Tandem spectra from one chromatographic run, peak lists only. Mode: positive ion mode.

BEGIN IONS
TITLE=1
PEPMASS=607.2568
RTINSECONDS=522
605.4142 4
446.1867 23
445.1883 34
444.1843 100
END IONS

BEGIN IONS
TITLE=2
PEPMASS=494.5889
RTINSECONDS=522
492.3025 68
492.1496 74
461.3413 66
432.1697 66
399.2082 77
396.2007 71
294.9398 71
289.9293 65
281.0291 83
275.1154 85
243.0593 68
226.9511 100
223.1393 98
197.0790 68
191.0576 63
175.1436 71
158.9817 83
158.9622 72
END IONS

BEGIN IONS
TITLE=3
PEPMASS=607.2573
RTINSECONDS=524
446.1847 18
445.1879 35
444.1852 100
END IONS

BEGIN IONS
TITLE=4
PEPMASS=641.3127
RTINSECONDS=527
639.4028 100
639.3458 61
639.2620 74
595.3793 58
538.2894 53
507.1635 51
473.9107 45
461.3580 51
405.4473 45
399.2121 46
380.1370 44
375.9889 45
363.1955 52
362.9187 79
327.2195 52
223.1347 43
158.9607 45
156.0964 45
END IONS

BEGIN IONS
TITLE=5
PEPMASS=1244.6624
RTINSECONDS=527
644.2845 6
643.2807 17
642.2839 34
641.2789 100
END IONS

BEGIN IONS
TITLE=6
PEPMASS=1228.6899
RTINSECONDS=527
1130.6866 7
1086.8075 11
935.3762 8
929.7668 8
865.5137 7
755.3729 7
628.3110 14
627.3080 23
626.3093 80
625.3063 100
623.3151 7
577.2850 7
447.8982 7
381.1231 7
373.1234 7
269.9962 7
226.9534 13
190.8427 7
END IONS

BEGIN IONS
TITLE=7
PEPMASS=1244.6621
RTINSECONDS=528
1196.3154 6
1180.4474 7
1177.4135 7
1172.8086 6
1128.6129 6
879.4450 5
790.8228 5
674.1091 5
644.2760 12
643.2830 14
642.2797 29
641.2778 100
631.8000 6
573.1609 5
353.0685 5
226.9487 6
191.9191 7
160.0295 5
END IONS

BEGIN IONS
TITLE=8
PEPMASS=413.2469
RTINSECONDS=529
391.2447 69
374.0778 69
372.1586 75
371.1632 100
365.1594 68
349.9164 86
320.0561 65
313.2568 85
301.1417 89
285.8670 63
259.1209 80
254.9954 75
245.1518 63
242.1665 66
240.1731 75
205.1074 80
199.1180 68
122.0595 63
END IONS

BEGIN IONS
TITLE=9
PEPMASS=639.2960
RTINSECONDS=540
637.4351 100
637.3441 67
636.8946 69
619.9182 77
471.1910 84
444.1786 72
441.1945 72
411.4937 75
383.1573 70
353.1582 75
349.2509 70
293.1509 80
291.1949 70
283.1016 89
268.0417 81
251.1209 70
235.1360 87
226.9498 75
END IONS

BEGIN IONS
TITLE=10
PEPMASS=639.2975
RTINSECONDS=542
637.4468 100
637.2548 100
636.9148 39
605.8182 31
538.2219 30
529.2198 36
381.2992 29
312.1454 31
301.1543 30
298.1709 39
280.9027 37
239.1261 30
233.1810 39
226.9547 58
220.9351 31
208.1228 33
169.1024 31
109.0640 34
END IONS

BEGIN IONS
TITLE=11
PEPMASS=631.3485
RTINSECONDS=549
629.4241 32
628.9099 27
615.2897 35
604.2867 25
603.4064 29
589.9266 27
566.1622 31
430.9098 88
409.9415 25
400.8857 25
362.9231 30
312.1879 25
305.1706 28
294.2017 30
293.8264 28
288.9515 36
288.9155 40
226.9505 100
END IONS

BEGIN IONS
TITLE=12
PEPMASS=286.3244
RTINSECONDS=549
284.2963 100
268.2930 40
263.0383 39
262.0322 49
243.0848 51
242.1486 41
233.8229 56
220.9383 75
190.1239 53
188.0196 50
172.9727 39
107.9964 40
100.0753 39
END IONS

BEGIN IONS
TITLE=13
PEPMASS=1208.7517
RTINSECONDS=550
1174.7639 7
1169.0276 7
1145.6569 7
1143.5494 8
1077.2742 8
1071.7618 7
1066.6016 6
1034.8256 7
660.9700 8
656.3528 6
618.3514 18
617.3542 16
616.3518 62
615.3464 100
614.2338 7
528.2861 6
345.1833 7
226.9491 11
END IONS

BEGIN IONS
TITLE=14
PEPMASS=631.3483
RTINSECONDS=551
628.3903 26
518.7515 24
471.4935 29
430.9113 85
424.8987 26
375.1801 30
362.9222 57
325.6744 36
315.2012 28
288.9181 26
285.1681 29
237.1606 26
235.1299 24
226.9495 100
206.1408 33
176.0431 27
174.0657 28
154.8537 31
END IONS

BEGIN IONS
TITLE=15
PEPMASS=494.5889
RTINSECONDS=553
480.7904 28
452.7178 29
428.1703 29
425.1162 27
423.3290 34
356.9153 42
305.9528 29
288.9217 81
243.8482 30
242.2937 32
226.9515 100
225.1195 34
215.1372 29
197.0959 35
185.8452 31
158.9594 29
156.1391 28
105.0651 29
END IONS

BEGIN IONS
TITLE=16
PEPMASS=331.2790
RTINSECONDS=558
285.2204 89
275.2069 43
209.1514 49
201.1659 51
201.1314 33
189.1340 34
187.1481 56
175.1503 61
163.1518 33
163.1162 32
162.1391 36
141.0690 56
137.1352 34
133.1040 100
129.0681 34
109.1015 40
94.9659 31
94.0759 37
END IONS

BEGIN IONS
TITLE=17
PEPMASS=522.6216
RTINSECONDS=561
520.5734 82
501.3532 69
484.2327 100
457.1746 53
427.3058 49
360.2401 51
351.1797 60
321.8656 45
316.0104 48
312.1484 45
307.2419 51
306.8792 45
253.0417 45
252.8690 45
223.0905 47
157.1203 55
134.0206 52
95.0957 67
END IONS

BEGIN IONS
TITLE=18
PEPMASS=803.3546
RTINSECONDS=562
642.2779 20
641.2794 66
640.2755 100
619.3088 5
582.8514 4
466.5252 5
461.1153 6
456.8815 4
430.9196 7
394.2032 4
341.2196 5
334.2015 4
321.1541 4
275.1256 6
266.9936 4
226.9491 8
184.0455 5
158.9643 4
END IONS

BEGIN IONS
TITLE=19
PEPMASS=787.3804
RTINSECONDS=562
785.4785 7
783.4857 6
769.3815 6
681.1723 7
626.3175 15
626.1124 7
625.2996 83
624.2970 100
622.2815 6
620.6219 6
534.2553 8
484.5901 7
445.8844 7
396.1932 6
385.1699 6
226.9493 18
158.9718 6
156.0944 6
END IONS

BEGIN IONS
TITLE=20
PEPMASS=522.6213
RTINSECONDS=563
520.5762 88
520.2821 60
519.3997 78
508.4324 63
484.2485 100
484.2135 58
475.3212 62
453.3322 75
393.1765 92
360.1121 60
311.1791 68
296.0988 74
274.1823 55
252.8761 60
250.9348 60
217.1943 62
185.8806 55
137.1025 62
END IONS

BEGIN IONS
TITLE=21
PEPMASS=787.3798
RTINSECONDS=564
743.4174 10
626.3053 23
625.3035 49
624.2979 100
621.4157 8
583.8899 11
535.2620 8
446.8811 8
386.3444 8
362.9313 10
348.2216 8
341.1830 9
332.9336 9
211.1165 9
190.0936 8
184.8970 9
173.1296 9
158.9669 8
END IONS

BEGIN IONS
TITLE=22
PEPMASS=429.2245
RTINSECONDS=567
427.3102 9
317.1731 6
256.0909 6
250.7487 5
226.9500 37
220.0969 10
219.1058 15
218.1033 100
175.1226 6
172.1127 9
158.9608 6
150.1279 5
119.0812 5
116.0540 9
111.0808 5
90.9794 6
78.9929 7
50.0021 6
END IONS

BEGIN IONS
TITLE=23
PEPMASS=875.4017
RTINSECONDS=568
472.1344 10
471.1378 60
470.1412 20
469.1457 100
467.5382 21
466.5313 17
445.2371 7
443.1640 9
441.1624 15
425.1540 15
424.1660 8
423.1569 28
336.9391 7
228.9637 7
226.9438 8
172.1140 17
156.1384 87
156.0470 7
END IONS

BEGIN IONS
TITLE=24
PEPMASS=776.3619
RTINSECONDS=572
760.4745 41
728.7997 40
693.8301 37
674.3737 38
506.8622 35
504.6692 42
497.3594 40
451.1773 39
405.2354 42
386.9971 46
377.1556 41
347.0928 38
324.1635 38
288.9303 37
248.8863 37
226.9507 100
216.9183 42
173.1319 37
END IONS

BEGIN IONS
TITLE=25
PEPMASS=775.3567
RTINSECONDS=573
646.1878 53
642.4276 63
574.1575 62
574.1146 53
568.9099 55
552.3474 64
540.8784 62
494.5713 70
466.5377 57
428.2107 70
362.9273 53
349.1682 53
301.0775 51
243.1831 64
226.9502 100
189.1503 57
158.9630 66
115.0354 51
END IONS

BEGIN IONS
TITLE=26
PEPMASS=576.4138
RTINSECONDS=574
574.4051 100
573.9153 88
573.3883 59
565.4150 39
565.3796 41
540.1849 38
539.3295 53
507.1525 44
443.8731 41
442.8566 42
403.2270 44
371.1614 38
367.2235 41
301.1675 42
289.0793 45
288.9236 49
220.9347 43
134.0920 45
END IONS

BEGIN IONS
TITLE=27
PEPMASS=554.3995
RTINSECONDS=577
552.3868 100
551.3206 65
519.3892 61
519.0581 66
501.9451 76
484.9086 85
439.3641 71
439.2015 81
439.1222 66
422.1537 65
405.0267 94
403.2464 81
342.3407 65
341.3326 63
309.2854 76
217.1291 66
214.1541 74
172.1133 73
END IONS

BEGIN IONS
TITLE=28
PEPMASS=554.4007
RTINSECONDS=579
552.2703 44
551.8975 46
527.9737 51
520.6371 51
519.3755 57
475.3285 59
413.2019 54
360.0620 54
359.8996 61
355.1074 67
352.8985 100
336.9275 53
321.8663 43
317.1677 59
249.1687 57
233.0648 50
227.1360 64
223.1347 64
END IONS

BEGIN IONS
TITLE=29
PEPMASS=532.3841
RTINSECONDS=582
530.8743 60
530.5331 45
530.3868 100
529.5710 35
529.3554 73
521.8644 58
521.3615 83
507.7628 36
468.7824 35
465.2129 40
396.2358 37
355.1185 56
227.9676 34
226.9544 63
216.1479 37
199.1235 35
158.9629 38
137.9727 36
END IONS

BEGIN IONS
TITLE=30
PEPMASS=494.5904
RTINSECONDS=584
492.5513 32
492.4891 17
484.7512 16
468.1838 18
455.0192 16
431.9128 15
430.9496 19
424.1886 17
421.3203 15
388.9804 18
362.9264 23
288.9235 28
263.1277 17
240.9044 16
227.9497 16
226.9516 100
160.0875 17
141.1631 16
END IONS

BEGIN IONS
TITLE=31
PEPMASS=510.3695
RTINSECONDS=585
508.5837 100
492.5774 14
441.1767 15
436.8069 16
372.1632 19
342.0538 15
320.8611 15
311.2241 17
307.1962 16
306.8858 14
304.9019 17
270.9651 16
265.1654 15
257.1863 16
254.1411 25
226.9592 17
175.1355 17
158.9589 15
END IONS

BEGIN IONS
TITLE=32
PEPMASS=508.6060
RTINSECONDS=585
506.5932 24
495.0318 24
483.7702 27
474.3661 31
460.1789 24
445.7951 29
318.1682 32
313.2073 33
306.8810 34
289.2957 24
288.9234 25
268.3047 26
256.2935 26
226.9532 100
205.9946 24
170.1050 31
166.0851 33
75.0822 25
END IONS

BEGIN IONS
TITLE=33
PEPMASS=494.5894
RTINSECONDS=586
492.5480 70
465.3358 38
449.2980 34
413.2832 31
394.1984 30
371.2539 34
366.2896 31
362.9171 34
356.9084 34
354.2583 34
288.9169 30
270.3169 31
261.3006 33
242.2806 100
227.1331 41
226.9534 37
220.9421 34
183.0960 41
END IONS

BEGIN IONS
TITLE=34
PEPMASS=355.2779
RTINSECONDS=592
353.2770 80
337.8750 67
331.3334 42
331.2997 75
326.1951 60
324.0421 42
312.3315 41
295.0962 62
294.8603 57
288.9205 100
284.9730 49
279.8561 59
266.8277 48
257.8382 42
240.2751 43
220.9255 89
218.9179 57
168.9781 42
END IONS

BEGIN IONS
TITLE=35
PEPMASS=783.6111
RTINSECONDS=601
781.3293 6
780.5107 6
650.8728 6
646.8275 7
420.8804 5
415.2701 7
414.2690 18
413.2651 73
395.2969 7
394.3036 38
393.3623 6
393.2983 100
372.8095 6
345.2349 5
301.1421 7
228.9550 5
226.9542 15
154.9628 5
END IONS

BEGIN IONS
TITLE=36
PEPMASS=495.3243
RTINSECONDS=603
469.8185 30
454.1973 27
414.2703 27
413.2717 30
408.1541 34
371.2587 27
360.3389 31
357.0447 28
303.8645 30
302.0598 32
288.9213 27
243.2832 34
242.2816 32
226.9521 100
225.0869 30
199.1633 28
158.9663 37
155.0147 30
END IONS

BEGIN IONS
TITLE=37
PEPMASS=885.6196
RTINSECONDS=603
550.9000 4
534.3783 4
498.8395 5
497.2978 9
496.5733 6
496.4111 5
496.3049 18
495.5673 23
495.3003 100
494.5641 51
414.2688 8
413.2660 29
301.1385 11
252.8761 5
226.9535 10
159.0447 4
END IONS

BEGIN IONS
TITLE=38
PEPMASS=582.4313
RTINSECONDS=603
528.7164 47
516.8768 35
512.2721 41
500.3385 43
494.5771 38
480.5465 35
413.2683 100
393.0741 37
348.9052 43
337.1624 39
308.8911 37
301.1474 45
291.2358 50
264.9102 48
226.9522 67
172.1230 38
147.1221 34
107.9653 47
END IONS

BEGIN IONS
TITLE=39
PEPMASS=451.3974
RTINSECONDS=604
449.7504 7
449.3351 4
414.2722 16
413.2664 100
413.1343 6
412.6855 4
362.9538 5
312.8312 5
301.1412 4
277.1362 4
200.8124 5
109.0993 5
105.0692 6
END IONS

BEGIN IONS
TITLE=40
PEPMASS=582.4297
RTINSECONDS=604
580.6434 32
569.3290 41
448.8983 29
442.8680 39
433.1595 39
430.9340 34
413.2615 45
362.9159 34
310.8931 36
269.8204 30
254.2907 36
233.1657 29
228.9548 29
227.9592 39
226.9567 100
218.1161 30
197.9770 47
90.9748 30
END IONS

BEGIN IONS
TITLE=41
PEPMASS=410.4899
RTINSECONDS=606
408.2649 55
399.3605 44
388.8596 39
372.3176 37
372.1602 54
371.1614 74
326.9793 40
302.1444 35
301.2129 42
301.1401 100
238.1606 39
226.9518 39
213.1686 44
196.1221 40
189.0221 39
183.0399 43
127.1174 42
109.1014 43
END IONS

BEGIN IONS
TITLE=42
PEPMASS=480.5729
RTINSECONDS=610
464.3302 30
440.3630 28
439.1333 42
413.2609 100
413.2031 34
386.2699 33
380.2972 33
369.8066 37
329.2323 29
327.2456 54
327.1808 30
270.3142 60
268.2992 37
263.7065 36
243.2924 29
210.1085 36
190.1291 31
172.1158 67
END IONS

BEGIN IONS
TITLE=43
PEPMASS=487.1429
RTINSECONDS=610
450.2528 7
441.1339 8
440.1315 8
439.1259 23
429.2543 7
425.2395 7
413.2664 7
354.2710 7
280.8893 7
226.9540 14
219.1078 6
218.1037 8
174.1124 11
173.1204 17
172.1148 100
118.0520 7
116.0520 8
100.0771 8
END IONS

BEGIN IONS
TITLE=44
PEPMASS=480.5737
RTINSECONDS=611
478.3488 32
478.2414 35
478.0455 41
448.3883 41
415.2826 26
414.2780 43
413.2672 100
403.3635 38
311.1335 49
284.2882 32
277.0833 32
275.1256 32
270.3112 31
257.3018 47
243.2831 34
226.9524 31
172.1140 96
161.0992 42
END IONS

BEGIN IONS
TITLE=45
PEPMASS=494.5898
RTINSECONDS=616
492.5487 36
486.7519 13
453.8023 12
427.2729 12
427.2071 13
426.1465 14
414.2698 16
411.1180 12
395.2863 12
374.2667 15
362.9242 29
357.1485 24
294.9456 14
288.9217 37
262.8570 12
242.2839 39
226.9516 100
158.9646 22
END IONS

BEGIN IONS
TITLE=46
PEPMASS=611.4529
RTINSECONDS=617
609.4437 51
609.3297 49
608.7404 46
576.3875 43
571.2247 45
474.8956 44
423.2633 52
388.8435 65
336.9279 100
309.1495 47
272.7012 50
265.1365 49
261.1497 41
242.9353 63
238.9135 43
235.1266 48
214.1458 44
200.9511 54
END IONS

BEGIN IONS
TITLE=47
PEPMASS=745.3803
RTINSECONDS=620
743.8018 27
709.3835 41
611.0554 25
568.3129 29
540.8952 42
504.0395 21
490.3281 22
437.2111 21
414.2593 21
413.2702 23
400.9088 20
362.9233 37
336.9258 33
325.2755 20
242.9291 26
226.9502 100
198.9553 20
135.0016 22
END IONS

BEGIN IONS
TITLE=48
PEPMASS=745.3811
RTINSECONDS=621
743.4924 30
743.3284 41
709.3844 45
685.2963 24
641.3158 35
640.2861 36
640.2557 25
580.8918 29
472.8865 54
456.8510 24
443.9191 24
442.8907 25
388.8469 26
262.8890 22
233.1167 26
226.9520 100
200.9499 34
158.9642 37
END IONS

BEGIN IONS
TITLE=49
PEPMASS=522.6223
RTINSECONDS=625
520.5814 100
503.3891 40
483.0527 34
481.2825 38
465.5308 33
460.8152 50
444.7369 42
388.8466 51
320.8654 76
276.8607 38
270.2875 43
226.9472 44
216.9241 43
216.1510 41
184.8898 64
182.8914 35
160.0850 35
155.8753 55
END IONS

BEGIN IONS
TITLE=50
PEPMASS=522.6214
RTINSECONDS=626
520.5743 100
480.5239 71
456.6768 68
454.2516 73
419.2888 65
419.1747 62
396.2980 65
389.1810 64
385.2141 82
321.2536 62
320.8613 61
301.2165 67
240.2564 62
234.1632 68
233.1472 59
218.9237 62
216.9184 62
184.8887 71
END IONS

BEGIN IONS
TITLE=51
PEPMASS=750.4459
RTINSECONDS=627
746.3453 18
745.9517 10
712.3838 37
711.3768 42
710.4830 10
710.3825 74
709.3799 100
677.4571 11
662.4267 9
632.4412 13
590.0165 9
521.2372 13
507.2519 10
430.9186 12
350.7133 10
235.1294 10
227.9527 12
226.9488 14
END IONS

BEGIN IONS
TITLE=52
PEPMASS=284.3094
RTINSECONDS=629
282.2848 55
276.7418 59
265.2532 100
244.1744 61
243.8791 53
239.2642 64
236.1377 64
224.2393 53
221.2307 60
187.0053 51
174.9119 76
115.0697 57
END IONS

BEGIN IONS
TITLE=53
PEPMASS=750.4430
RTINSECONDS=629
747.3347 18
713.3986 18
712.3854 21
711.3839 66
710.3835 33
709.3802 100
693.4006 9
693.3420 21
614.7107 8
609.3934 9
458.8525 10
430.9113 11
414.7858 14
320.8613 12
268.9577 9
239.1011 9
226.9498 32
158.9641 14
END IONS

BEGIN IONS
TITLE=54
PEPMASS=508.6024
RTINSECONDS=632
506.5652 91
505.3625 50
439.1548 57
372.9624 71
306.8915 79
300.9569 50
292.3060 70
289.1266 51
285.2953 54
284.2923 66
272.9575 63
256.2586 100
255.2847 52
251.8148 55
226.9460 73
204.1139 54
184.8893 52
116.1223 72
END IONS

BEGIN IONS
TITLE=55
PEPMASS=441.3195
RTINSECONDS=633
439.5077 100
439.1530 11
438.7769 12
438.5026 58
431.7515 12
406.7072 10
388.8434 10
373.1663 10
372.1618 11
371.1599 17
315.1548 10
293.1710 10
258.2760 10
226.9471 21
174.0027 10
158.9641 10
141.8497 12
124.0242 11
END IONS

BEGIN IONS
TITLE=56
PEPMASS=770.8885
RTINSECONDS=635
705.5009 10
634.8738 27
632.4619 10
566.8849 33
498.9067 38
474.0849 9
430.9161 28
413.2593 10
403.1552 9
389.8684 9
362.9240 12
355.1402 16
320.8721 9
294.9438 16
235.8534 10
230.1063 9
226.9507 100
158.9620 23
END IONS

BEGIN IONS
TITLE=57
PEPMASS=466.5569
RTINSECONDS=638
464.7458 64
464.5142 77
463.3311 79
377.3530 63
362.9188 70
360.9809 82
357.1909 98
329.1092 63
324.3250 66
289.8853 66
283.1314 73
260.9586 73
242.2834 88
242.0799 82
226.9505 79
147.0881 82
127.1487 100
119.0877 77
END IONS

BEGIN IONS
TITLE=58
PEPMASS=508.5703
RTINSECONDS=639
508.5779 100
506.5654 7
482.2800 7
472.2501 6
471.7973 10
460.7992 8
441.2920 9
413.3448 7
352.8080 6
306.8898 14
302.9805 6
284.2939 6
281.0528 7
256.2986 9
256.2590 19
226.9508 19
205.1134 6
107.9673 8
END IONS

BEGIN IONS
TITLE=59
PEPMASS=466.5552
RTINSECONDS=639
463.7826 59
463.3093 61
452.0113 59
447.5249 65
416.2185 62
352.8080 61
328.1247 67
322.3358 59
279.8974 94
263.1542 59
252.8743 95
227.1037 61
226.9546 100
217.0858 58
215.9541 59
158.9844 58
158.9627 100
128.9708 58
END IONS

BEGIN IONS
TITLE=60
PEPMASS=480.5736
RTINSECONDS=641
478.1017 55
466.5324 46
464.5143 46
441.2985 100
404.2390 44
382.0337 51
364.8822 48
342.2200 64
312.0326 41
302.0526 46
285.1376 43
275.1650 51
270.3239 43
268.0839 56
243.2964 67
211.8369 45
158.9667 53
140.0660 51
END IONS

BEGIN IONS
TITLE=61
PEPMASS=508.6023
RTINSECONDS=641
505.3375 53
473.7212 43
464.8876 42
462.1583 48
441.2956 100
439.1566 51
371.1556 41
318.8009 45
312.3103 46
305.1700 41
285.3022 52
284.2859 78
271.3228 41
268.2990 41
256.2604 81
238.8982 41
184.8845 44
158.9617 50
END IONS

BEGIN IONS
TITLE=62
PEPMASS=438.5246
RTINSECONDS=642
398.2534 61
396.6519 50
372.1628 79
371.1610 72
371.0736 59
338.7481 50
302.9624 63
301.2129 49
260.1020 49
256.2616 56
244.2861 52
238.0066 49
232.9616 54
226.9483 100
218.9217 61
214.2534 77
161.1216 61
133.9859 55
END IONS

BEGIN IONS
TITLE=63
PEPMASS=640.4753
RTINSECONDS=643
637.9614 68
637.4306 65
635.8187 94
630.4707 65
625.6180 61
505.8588 100
440.2743 58
390.8548 59
388.2781 68
371.1602 65
369.2511 68
362.9379 75
354.8998 57
329.1304 62
289.2245 71
243.9379 67
187.0296 64
158.9639 65
END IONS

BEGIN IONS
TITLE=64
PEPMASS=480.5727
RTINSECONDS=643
463.3562 56
460.3112 47
456.8507 51
442.3063 86
441.2948 100
372.1593 51
371.1595 52
330.1602 77
287.3087 47
285.2883 60
270.3103 47
257.2948 47
254.9062 43
243.9534 49
240.9168 44
226.9532 63
216.9211 47
204.0427 56
END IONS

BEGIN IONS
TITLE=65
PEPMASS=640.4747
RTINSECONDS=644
638.9664 36
638.6726 53
638.4700 41
637.4496 30
637.2502 39
636.3663 30
603.3573 31
566.8936 30
498.9001 55
472.8938 44
443.8563 35
430.9222 61
315.7202 34
267.1688 31
244.1899 34
243.1709 30
226.9526 100
181.0794 29
END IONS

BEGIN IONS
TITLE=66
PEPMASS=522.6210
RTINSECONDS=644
520.5817 97
507.0326 38
453.1790 38
389.0552 35
388.8467 53
386.1676 37
379.9164 31
357.1455 40
350.3446 32
274.8612 36
271.3230 34
270.3133 100
270.2777 70
252.8803 62
226.9474 33
216.9183 33
184.8938 64
164.1392 44
END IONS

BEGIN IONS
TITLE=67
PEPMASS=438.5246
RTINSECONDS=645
398.2473 14
395.9789 16
373.2317 15
371.2121 14
371.1668 100
363.6856 14
315.1634 18
289.1166 16
273.7802 19
264.9357 16
243.2952 16
242.2800 18
226.0071 14
214.2496 21
188.8387 14
167.0433 17
155.8233 17
112.0772 16
END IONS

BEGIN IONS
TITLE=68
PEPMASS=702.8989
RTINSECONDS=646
701.3871 11
699.5456 8
634.8766 9
566.8834 9
540.7542 9
467.5472 7
432.9304 17
431.9215 10
430.9101 100
428.3884 8
427.2070 7
362.9250 34
242.9353 8
227.9488 8
226.9518 72
217.0797 7
158.9648 33
151.0020 9
END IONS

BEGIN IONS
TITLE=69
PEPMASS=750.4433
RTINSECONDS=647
713.3806 4
712.3821 21
711.3812 60
710.3845 48
709.3781 100
693.3533 5
END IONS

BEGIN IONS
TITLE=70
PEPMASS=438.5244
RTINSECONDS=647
436.2587 30
432.8528 24
402.2488 25
381.2017 31
376.2135 30
371.1579 100
360.2591 28
322.8637 27
301.2127 29
289.1877 34
282.9909 27
282.0643 36
272.3300 24
249.1095 26
245.3047 23
242.2806 25
216.9185 35
214.2512 66
END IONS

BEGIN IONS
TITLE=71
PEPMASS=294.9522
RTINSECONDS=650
293.2437 21
293.1888 7
293.1623 8
293.1519 6
293.1176 9
292.2260 5
280.2370 5
252.0215 8
235.1400 6
226.9533 78
226.8797 5
184.8926 5
176.9771 5
161.1377 6
160.1344 10
159.9652 5
158.9643 100
58.0161 8
END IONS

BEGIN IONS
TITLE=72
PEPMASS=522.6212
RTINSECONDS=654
520.5778 75
494.5504 59
491.3029 76
468.3743 79
456.8372 68
388.8792 60
388.8440 73
386.2738 69
363.9213 63
320.8642 77
286.3017 63
284.3016 68
270.3113 87
270.2848 80
259.1662 60
236.1257 61
228.2207 56
184.8878 100
END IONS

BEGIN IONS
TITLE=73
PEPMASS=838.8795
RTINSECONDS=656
836.5891 7
835.5544 7
702.8702 16
634.8613 22
566.8879 16
498.9008 9
442.8680 8
430.9143 19
362.9240 18
362.8553 6
337.8825 7
294.9395 10
238.9044 7
227.9411 8
226.9511 100
226.0133 10
200.9506 10
158.9661 14
END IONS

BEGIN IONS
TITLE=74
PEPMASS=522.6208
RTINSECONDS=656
520.5799 87
520.3344 45
497.2892 45
467.3369 39
464.5146 39
456.8559 58
439.2778 41
362.9197 38
354.3721 42
340.3599 41
321.8785 50
320.8616 53
313.2855 51
270.2782 48
252.7602 41
228.2327 39
185.8797 37
184.8873 100
END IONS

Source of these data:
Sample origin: Cyanobacteria
Acquired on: maXis
Preparation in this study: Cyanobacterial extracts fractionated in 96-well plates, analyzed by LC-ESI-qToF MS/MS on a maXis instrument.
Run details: method: LC-ESI-qToF MS/MS, maXis
Study: Cyanobacteria
